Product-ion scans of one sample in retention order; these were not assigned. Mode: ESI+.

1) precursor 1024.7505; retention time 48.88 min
99.044 <3> 111.044 <3> 133.085 <2> 155.070 <3> 227.200 <95> 255.231 <70> 283.262 <100>

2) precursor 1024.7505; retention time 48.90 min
227.165 <39> 255.200 <46> 283.254 <100> 309.317 <3> 487.378 <2> 543.506 <2> 1007.149 <4> 1007.933 <17>

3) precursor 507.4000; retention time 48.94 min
225.061 <4> 253.046 <4> 267.335 <4> 337.382 <2> 365.224 <3> 393.451 <3> 405.403 <3> 447.486 <8>
448.486 <9> 451.516 <7> 471.560 <10> 489.530 <100> 490.489 <6>

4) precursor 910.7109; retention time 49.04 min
184.073 <17> 227.200 <17> 255.232 <8> 283.018 <100> 283.261 <23> 284.021 <37> 285.023 <43> 390.163 <8>
418.189 <10> 635.261 <8> 650.511 <14> 651.287 <10> 663.284 <19> 664.288 <31>

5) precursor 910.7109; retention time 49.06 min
283.129 <34> 648.692 <51> 649.533 <44> 650.662 <100> 651.533 <49> 664.422 <13> 725.667 <23> 823.725 <14>
825.590 <23> 850.760 <15> 852.752 <16> 874.880 <13> 892.732 <46> 893.724 <27>

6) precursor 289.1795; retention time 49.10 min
135.155 <15> 137.101 <8> 149.079 <10> 163.155 <9> 177.230 <11> 227.204 <11> 229.177 <11> 231.282 <10>
233.251 <10> 243.157 <8> 253.286 <14> 261.325 <11> 271.219 <100> 272.164 <22>

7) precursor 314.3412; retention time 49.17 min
296.328 <100> 297.225 <4>

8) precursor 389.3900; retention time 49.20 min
314.327 <56> 371.367 <100> 372.255 <21>

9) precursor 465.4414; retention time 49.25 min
123.047 <15> 137.110 <8> 155.143 <91> 179.219 <6> 237.292 <6> 324.377 <11> 393.476 <81> 405.374 <9>
409.376 <64> 419.473 <13> 429.484 <18> 433.507 <42> 447.476 <100> 448.348 <28>

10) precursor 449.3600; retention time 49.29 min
85.112 <16> 99.089 <14> 141.081 <64> 142.092 <52> 143.061 <15> 289.199 <43> 290.240 <95> 291.198 <100>
308.233 <17> 309.303 <31> 391.432 <17> 413.454 <11> 430.696 <11> 431.491 <88>

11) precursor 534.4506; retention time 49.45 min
324.395 <5> 418.499 <5> 447.492 <9> 476.537 <12> 477.480 <5> 478.522 <6> 479.502 <6> 487.689 <6>
498.593 <8> 499.512 <9> 504.548 <6> 516.557 <100> 517.502 <22> 525.917 <11>

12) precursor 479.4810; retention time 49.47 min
109.126 <35> 111.134 <22> 123.145 <33> 125.116 <34> 137.169 <27> 139.121 <23> 151.186 <58> 165.192 <29>
179.152 <26> 191.214 <21> 193.220 <54> 443.541 <56> 449.551 <28> 461.562 <100>

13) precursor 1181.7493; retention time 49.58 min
451.340 <76> 589.273 <61> 639.402 <86> 721.786 <69> 820.776 <54> 831.693 <58> 874.876 <60> 895.728 <100>
925.766 <66> 1096.411 <94> 1123.049 <70> 1144.129 <62> 1150.049 <84> 1164.454 <99>

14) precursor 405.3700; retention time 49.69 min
293.267 <100> 294.251 <5> 348.389 <2> 387.342 <13>

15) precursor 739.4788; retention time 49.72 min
183.984 <43> 185.054 <8> 227.141 <5> 255.253 <4> 256.241 <5> 556.586 <8> 598.651 <6> 608.845 <5>
679.579 <4> 680.602 <100> 681.534 <7> 703.588 <3> 721.705 <14> 722.586 <3>

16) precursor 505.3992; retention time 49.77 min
137.108 <4> 361.341 <5> 407.431 <6> 431.445 <4> 433.465 <5> 445.386 <12> 459.517 <4> 463.556 <5>
469.519 <9> 475.435 <8> 476.758 <6> 487.462 <100> 488.387 <5> 496.869 <16>

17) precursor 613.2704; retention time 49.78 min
239.169 <33> 327.294 <13> 339.992 <18> 356.179 <2> 357.070 <4> 358.119 <3> 594.686 <4> 596.189 <100>

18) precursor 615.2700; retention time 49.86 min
239.245 <23> 240.282 <6> 241.204 <7> 327.293 <17> 328.310 <22> 329.346 <4> 340.163 <3> 341.147 <3>
342.082 <11> 555.507 <3> 557.609 <3> 596.485 <8> 597.647 <36> 598.322 <100>

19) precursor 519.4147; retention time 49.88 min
235.181 <4> 269.237 <4> 459.455 <7> 461.368 <12> 462.484 <5> 463.509 <14> 473.913 <9> 474.658 <9>
477.385 <10> 483.529 <7> 487.545 <14> 501.546 <100> 502.530 <12> 503.361 <5>

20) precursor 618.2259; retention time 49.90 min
95.085 <5> 103.878 <3> 137.132 <4> 184.071 <4> 283.266 <4> 292.845 <4> 301.341 <3> 309.281 <4>
410.408 <4> 423.950 <4> 520.577 <9> 553.713 <3> 618.224 <100>

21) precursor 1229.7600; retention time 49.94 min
604.796 <8> 665.658 <8> 731.640 <6> 776.790 <9> 907.144 <9> 919.732 <9> 938.804 <100> 987.680 <7>
1142.159 <7> 1145.742 <9> 1169.662 <8> 1194.024 <11> 1211.999 <24> 1221.575 <10>

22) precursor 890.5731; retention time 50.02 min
267.090 <5> 623.704 <28> 624.601 <100> 630.560 <4> 803.839 <8> 805.727 <5> 806.469 <4> 813.756 <5>
830.765 <4> 831.623 <12> 832.754 <4> 858.791 <58> 872.848 <15> 873.817 <3>

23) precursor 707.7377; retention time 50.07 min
124.999 <7> 184.073 <100> 185.076 <31> 186.077 <25> 187.080 <3> 354.371 <4>

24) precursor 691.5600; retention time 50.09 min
124.999 <2> 184.073 <100> 185.076 <28> 186.077 <12>

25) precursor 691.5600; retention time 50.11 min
184.058 <100> 185.035 <37> 186.049 <14> 567.619 <5> 672.686 <2> 673.676 <27>

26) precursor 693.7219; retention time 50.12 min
124.999 <2> 184.073 <100> 185.076 <20> 186.077 <8> 187.080 <2> 340.355 <6> 354.371 <25>

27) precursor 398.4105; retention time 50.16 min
127.130 <12> 128.094 <7> 145.131 <4> 255.257 <3> 273.269 <3> 299.169 <27> 328.401 <9> 340.409 <4>
363.381 <6> 368.388 <17> 370.446 <84> 371.402 <8> 380.434 <100> 381.358 <23>

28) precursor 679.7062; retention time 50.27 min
184.073 <100> 185.076 <17> 340.356 <75>

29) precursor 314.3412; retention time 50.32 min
296.333 <16> 297.284 <1> 314.337 <100>

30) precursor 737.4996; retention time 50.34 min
184.081 <24> 311.278 <6> 312.326 <7> 552.543 <17> 595.644 <10> 596.527 <100> 661.583 <26> 663.519 <6>
677.594 <7> 678.608 <8> 679.618 <11> 718.920 <6> 719.642 <26> 720.583 <9>

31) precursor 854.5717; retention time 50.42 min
184.010 <90> 570.581 <4> 599.565 <4> 711.626 <10> 713.432 <5> 753.635 <4> 767.529 <100> 768.502 <7>
769.714 <12> 795.662 <15> 796.781 <4> 818.743 <4> 836.817 <20> 837.673 <25>

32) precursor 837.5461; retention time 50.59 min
109.101 <4> 120.967 <4> 125.000 <5> 146.981 <97> 184.073 <100> 185.077 <12> 207.998 <9> 227.200 <22>
228.204 <12> 439.220 <4> 547.470 <28> 569.451 <48> 654.613 <23> 693.444 <12>

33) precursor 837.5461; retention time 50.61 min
227.228 <3> 357.222 <3> 524.719 <3> 651.811 <6> 652.635 <72> 701.717 <2> 726.762 <2> 750.807 <4>
752.610 <100> 753.328 <3> 777.948 <7> 778.732 <28> 819.703 <8>

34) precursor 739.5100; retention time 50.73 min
146.981 <3> 155.010 <6> 162.955 <3> 184.073 <100> 185.076 <11> 211.037 <3> 556.441 <4> 568.324 <2>
598.486 <4> 608.669 <5> 624.385 <5> 680.437 <8> 739.519 <17>

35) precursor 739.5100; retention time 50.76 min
184.043 <15> 596.588 <3> 598.587 <30> 599.744 <3> 603.627 <6> 608.705 <7> 615.423 <3> 624.528 <3>
665.579 <5> 679.561 <31> 680.570 <100> 681.702 <5> 721.668 <15> 722.616 <4>

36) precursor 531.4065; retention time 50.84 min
111.082 <6> 167.119 <4> 185.199 <4> 273.251 <44> 291.232 <31> 345.257 <100> 346.156 <2> 363.312 <2>
475.404 <7> 513.426 <66> 514.191 <3>

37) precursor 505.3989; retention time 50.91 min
239.236 <3> 283.181 <7> 401.943 <4> 417.443 <4> 432.956 <6> 445.439 <11> 448.904 <6> 449.530 <9>
469.521 <5> 473.569 <10> 475.688 <7> 487.478 <100> 488.666 <8> 496.912 <8>

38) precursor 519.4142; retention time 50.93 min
281.117 <6> 393.401 <4> 431.445 <5> 459.422 <11> 460.545 <4> 461.538 <10> 463.461 <6> 483.553 <7>
487.592 <21> 490.695 <4> 500.568 <5> 501.549 <100> 502.514 <15> 503.241 <9>

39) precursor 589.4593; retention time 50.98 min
339.413 <8> 491.596 <5> 513.404 <6> 515.628 <10> 529.663 <23> 530.951 <4> 531.633 <47> 533.388 <11>
543.544 <5> 553.539 <9> 557.649 <7> 570.665 <12> 571.637 <100> 572.734 <9>

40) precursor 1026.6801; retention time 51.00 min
227.228 <16> 255.313 <9> 283.309 <8> 521.819 <14> 522.613 <10> 647.615 <8> 846.810 <13> 898.911 <9>
941.796 <9> 942.568 <8> 953.370 <8> 968.898 <18> 1008.938 <100> 1009.782 <67>

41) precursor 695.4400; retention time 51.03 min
184.073 <72> 185.076 <22> 186.077 <15> 193.158 <10> 221.153 <63> 307.108 <7> 363.171 <100> 419.233 <74>
475.296 <16> 527.254 <8> 555.322 <8> 583.317 <19> 639.377 <21> 695.439 <12>

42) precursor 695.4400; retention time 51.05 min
184.041 <4> 363.170 <7> 419.219 <23> 475.330 <26> 565.396 <4> 570.543 <2> 583.474 <6> 593.408 <2>
611.473 <3> 621.412 <8> 639.431 <60> 647.480 <100> 648.230 <3> 677.529 <9>

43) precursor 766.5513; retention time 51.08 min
184.029 <42> 341.338 <11> 372.407 <6> 375.309 <8> 581.711 <5> 625.615 <100> 662.505 <35> 679.570 <10>
690.762 <5> 706.682 <7> 707.535 <36> 708.698 <26> 748.614 <23> 749.588 <38>

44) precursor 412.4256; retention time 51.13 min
300.371 <6> 301.198 <23> 338.397 <11> 339.397 <2> 353.300 <2> 370.390 <3> 376.389 <3> 377.367 <5>
381.420 <4> 383.443 <9> 384.421 <4> 394.443 <100> 395.400 <21>

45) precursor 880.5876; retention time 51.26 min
283.322 <16> 287.027 <100> 309.283 <17> 625.743 <30> 648.562 <9> 674.875 <9> 680.683 <9> 793.662 <32>
794.823 <9> 821.716 <10> 848.788 <16> 850.806 <8> 862.738 <61> 863.700 <15>

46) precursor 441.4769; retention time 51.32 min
231.197 <48> 269.315 <20> 273.316 <39> 283.344 <18> 315.331 <16> 325.380 <6> 357.422 <22> 381.422 <14>
385.413 <9> 399.423 <7> 405.399 <9> 409.490 <10> 423.391 <100> 424.488 <22>

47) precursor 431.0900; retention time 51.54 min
98.984 <8> 149.044 <29> 151.041 <11> 167.055 <9> 201.127 <5> 202.130 <5> 326.983 <5> 341.017 <8>
342.017 <9> 343.015 <50> 359.027 <18> 360.028 <15> 361.025 <100> 431.085 <9>

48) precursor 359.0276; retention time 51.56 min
109.101 <100> 118.992 <59> 125.085 <65> 130.062 <56> 135.116 <95> 174.965 <52> 191.178 <92> 265.026 <89>
341.001 <83>

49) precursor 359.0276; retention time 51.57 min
177.193 <18> 191.217 <41> 219.149 <17> 247.293 <14> 249.250 <12> 271.210 <24> 298.233 <20> 299.237 <13>
303.214 <15> 323.355 <19> 327.129 <23> 340.312 <30> 341.226 <100> 342.208 <43>

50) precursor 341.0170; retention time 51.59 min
91.057 <4> 324.986 <52> 325.986 <44> 341.017 <100>

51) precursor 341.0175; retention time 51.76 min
95.103 <3> 267.320 <11> 281.246 <4> 285.305 <16> 286.144 <4> 323.365 <8> 325.011 <100> 326.049 <8>
327.060 <3>

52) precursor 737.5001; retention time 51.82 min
184.062 <9> 552.541 <17> 596.629 <13> 639.646 <20> 661.662 <4> 663.575 <4> 676.550 <4> 677.559 <6>
678.778 <29> 679.574 <100> 680.495 <6> 701.766 <4> 719.555 <29> 720.642 <7>

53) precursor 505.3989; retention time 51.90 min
235.188 <5> 359.392 <5> 363.448 <5> 375.330 <5> 393.696 <5> 417.022 <5> 441.489 <4> 445.475 <7>
447.355 <7> 449.519 <8> 473.554 <24> 477.692 <5> 487.535 <100> 488.472 <20>

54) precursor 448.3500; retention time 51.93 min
85.073 <7> 99.121 <6> 141.062 <29> 142.082 <17> 148.950 <3> 289.157 <35> 290.159 <51> 307.205 <10>
308.202 <17> 344.178 <3> 430.469 <5> 431.205 <7> 432.138 <100>

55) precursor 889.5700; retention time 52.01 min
184.073 <16> 233.067 <100> 265.094 <7> 269.226 <10> 270.228 <8> 287.235 <8> 288.240 <6> 341.304 <23>
342.306 <18> 343.262 <9> 343.310 <12> 344.264 <9> 603.528 <14> 629.539 <15>

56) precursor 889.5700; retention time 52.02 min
269.244 <4> 270.234 <2> 341.328 <4> 342.370 <3> 343.351 <3> 344.265 <4> 603.683 <4> 627.595 <17>
628.629 <34> 629.636 <100> 647.653 <2> 758.804 <7> 857.719 <51> 871.669 <12>

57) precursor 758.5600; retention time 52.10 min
184.006 <100> 184.970 <26> 185.988 <10> 281.006 <16> 341.032 <2> 355.162 <3> 429.058 <10> 503.160 <19>
700.560 <4> 740.532 <4>

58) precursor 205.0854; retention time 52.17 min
71.957 <8> 116.090 <21> 121.139 <17> 135.100 <62> 145.147 <20> 149.016 <100> 160.165 <9> 163.196 <31>
164.010 <11> 177.998 <15> 187.154 <64> 195.102 <8>

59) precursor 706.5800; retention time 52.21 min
125.000 <2> 184.073 <100> 185.076 <31> 186.077 <23> 187.081 <3>

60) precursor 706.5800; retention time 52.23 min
184.045 <100> 185.046 <35> 186.055 <25> 187.105 <3> 687.756 <4> 688.704 <24>

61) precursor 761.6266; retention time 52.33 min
184.063 <100> 184.980 <18> 281.078 <7> 282.128 <11> 283.099 <14> 431.124 <7> 505.356 <8> 506.219 <13>
576.662 <26> 620.772 <11> 703.885 <12> 718.615 <11> 729.797 <7> 743.809 <17>

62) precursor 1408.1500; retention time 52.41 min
686.731 <3> 687.761 <2> 703.679 <65> 704.699 <100> 705.695 <47> 717.772 <2> 718.808 <5> 886.182 <3>
886.863 <33> 887.792 <74> 888.769 <43>

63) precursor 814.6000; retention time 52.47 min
184.098 <5> 627.655 <16> 628.664 <16> 629.652 <100> 630.488 <3> 673.624 <12> 716.726 <4> 755.460 <7>
796.694 <4>

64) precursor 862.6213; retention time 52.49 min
478.373 <3> 520.605 <34> 538.639 <11> 607.693 <3> 677.627 <22> 700.696 <4> 730.717 <5> 731.665 <12>
786.823 <3> 802.789 <2> 804.716 <2> 830.651 <5> 844.799 <100> 845.791 <9>

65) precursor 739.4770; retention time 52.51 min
95.085 <4> 109.101 <4> 121.101 <4> 135.116 <4> 184.073 <100> 185.077 <10> 283.263 <9> 309.277 <7>
311.257 <15> 312.261 <11> 598.488 <31> 608.671 <5> 641.429 <3> 647.415 <7>

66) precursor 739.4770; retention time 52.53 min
184.104 <5> 597.631 <8> 598.584 <100> 647.593 <6> 721.751 <3> 722.504 <6>

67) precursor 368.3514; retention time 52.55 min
95.085 <2> 97.101 <3> 100.076 <40> 102.091 <13> 109.101 <1> 111.117 <2> 128.107 <1> 284.294 <1>
368.356 <100>

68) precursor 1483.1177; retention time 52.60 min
703.078 <2> 703.694 <41> 717.713 <2> 779.756 <2> 780.705 <73> 781.375 <2> 794.761 <11> 963.692 <100>
964.504 <4>

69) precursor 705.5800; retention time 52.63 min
124.999 <3> 184.073 <100> 185.076 <26> 186.077 <12>

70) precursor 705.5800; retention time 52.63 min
184.048 <100> 185.006 <33> 186.023 <13> 686.695 <6> 687.672 <16>

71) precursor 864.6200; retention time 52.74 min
93.070 <4> 95.085 <4> 108.081 <12> 121.100 <4> 146.981 <5> 184.073 <100> 241.217 <9> 249.099 <11>
255.051 <4> 303.230 <10> 307.264 <6> 397.834 <4> 679.558 <9> 720.503 <4>

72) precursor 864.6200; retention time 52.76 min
583.636 <6> 584.663 <35> 609.664 <6> 625.447 <6> 679.762 <100> 777.649 <8> 779.732 <16> 792.415 <8>
804.746 <7> 805.899 <11> 806.741 <30> 832.790 <65> 846.742 <32> 847.826 <18>

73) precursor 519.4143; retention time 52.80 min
249.253 <3> 281.183 <4> 291.315 <2> 379.444 <3> 417.691 <3> 435.390 <2> 443.484 <3> 461.494 <15>
462.726 <2> 489.723 <2> 500.733 <6> 501.577 <100> 502.556 <10> 503.336 <2>

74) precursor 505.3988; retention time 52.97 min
283.140 <5> 379.434 <5> 427.514 <3> 445.511 <6> 449.342 <12> 459.421 <8> 463.650 <3> 469.561 <6>
474.449 <3> 475.526 <92> 486.901 <12> 487.563 <100> 488.501 <10> 496.952 <5>

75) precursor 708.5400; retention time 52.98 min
124.999 <7> 184.073 <100> 185.076 <25> 186.077 <10>

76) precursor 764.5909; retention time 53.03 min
184.062 <11> 577.613 <2> 578.675 <3> 579.674 <15> 623.630 <100> 624.280 <4> 706.778 <6>

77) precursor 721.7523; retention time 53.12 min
124.999 <2> 184.073 <100> 185.076 <21> 186.077 <17> 368.388 <7> 385.273 <3> 386.276 <6>

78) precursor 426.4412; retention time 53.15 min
367.316 <2> 368.342 <3> 370.417 <4> 408.493 <100> 409.416 <20>

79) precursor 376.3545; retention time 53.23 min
248.201 <13> 316.238 <13> 320.398 <19> 341.244 <18> 348.243 <12> 358.388 <100> 359.322 <65>

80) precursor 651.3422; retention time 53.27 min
277.324 <7> 295.326 <61> 322.067 <30> 577.728 <2> 591.730 <5> 593.544 <3> 594.471 <5> 595.466 <7>
632.732 <11> 634.242 <100> 634.929 <3>

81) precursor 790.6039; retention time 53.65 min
93.070 <2> 95.085 <5> 105.070 <2> 109.101 <3> 121.101 <2> 184.073 <100> 185.076 <7> 207.052 <9>
605.543 <11> 649.516 <25>

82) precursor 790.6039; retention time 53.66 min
184.008 <5> 603.616 <7> 604.657 <9> 605.645 <100> 649.596 <98> 650.202 <3> 731.611 <3> 732.618 <11>
772.848 <3>

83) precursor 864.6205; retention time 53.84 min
540.654 <9> 609.611 <4> 679.673 <18> 723.644 <3> 732.646 <19> 733.661 <100> 734.405 <4> 806.667 <4>
832.687 <4> 846.769 <8> 847.801 <2>

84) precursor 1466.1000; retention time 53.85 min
732.713 <78> 733.683 <100> 734.651 <29> 746.699 <13> 747.691 <14> 748.668 <4> 915.743 <4> 916.779 <7>
917.808 <2> 1406.250 <3> 1407.261 <3>

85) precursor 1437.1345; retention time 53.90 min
705.707 <33> 706.691 <59> 719.714 <2> 720.771 <7> 732.698 <100> 733.673 <28> 746.677 <11> 747.684 <3>
889.801 <3> 915.772 <48> 916.757 <30> 1379.268 <4>

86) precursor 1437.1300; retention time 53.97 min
703.654 <2> 704.755 <6> 705.682 <62> 719.749 <5> 732.602 <100> 733.622 <7> 746.645 <9> 888.769 <4>
915.702 <100> 916.713 <7> 917.740 <3>

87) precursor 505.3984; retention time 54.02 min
266.257 <5> 281.128 <7> 283.072 <7> 417.408 <6> 431.484 <6> 445.544 <5> 446.442 <5> 449.394 <32>
459.287 <8> 463.516 <6> 469.535 <13> 475.556 <39> 487.457 <100> 488.547 <12>

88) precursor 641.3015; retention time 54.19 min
249.250 <4> 267.241 <59> 340.012 <25> 622.904 <6> 624.251 <100>

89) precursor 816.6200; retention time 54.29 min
184.112 <17> 629.027 <2> 629.785 <10> 630.733 <18> 631.679 <100> 632.490 <5> 633.626 <7> 675.733 <10>
731.733 <3> 757.563 <43> 758.812 <4> 784.822 <3> 798.789 <12> 799.858 <6>

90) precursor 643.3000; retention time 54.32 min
267.299 <31> 268.285 <11> 269.275 <11> 340.061 <6> 341.073 <3> 342.038 <12> 624.667 <7> 626.207 <100>

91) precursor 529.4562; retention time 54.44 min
220.130 <10> 221.230 <11> 284.298 <8> 291.223 <11> 311.326 <14> 356.419 <13> 357.345 <11> 413.417 <12>
469.500 <8> 471.467 <14> 493.547 <13> 510.693 <24> 511.654 <100> 512.604 <18>

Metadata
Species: Homo sapiens
Acquired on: LTQ Orbitrap Velos
Time: 0 h
Material: primary lung fibroblasts
Treatment: icMERS-CoV infection
Method: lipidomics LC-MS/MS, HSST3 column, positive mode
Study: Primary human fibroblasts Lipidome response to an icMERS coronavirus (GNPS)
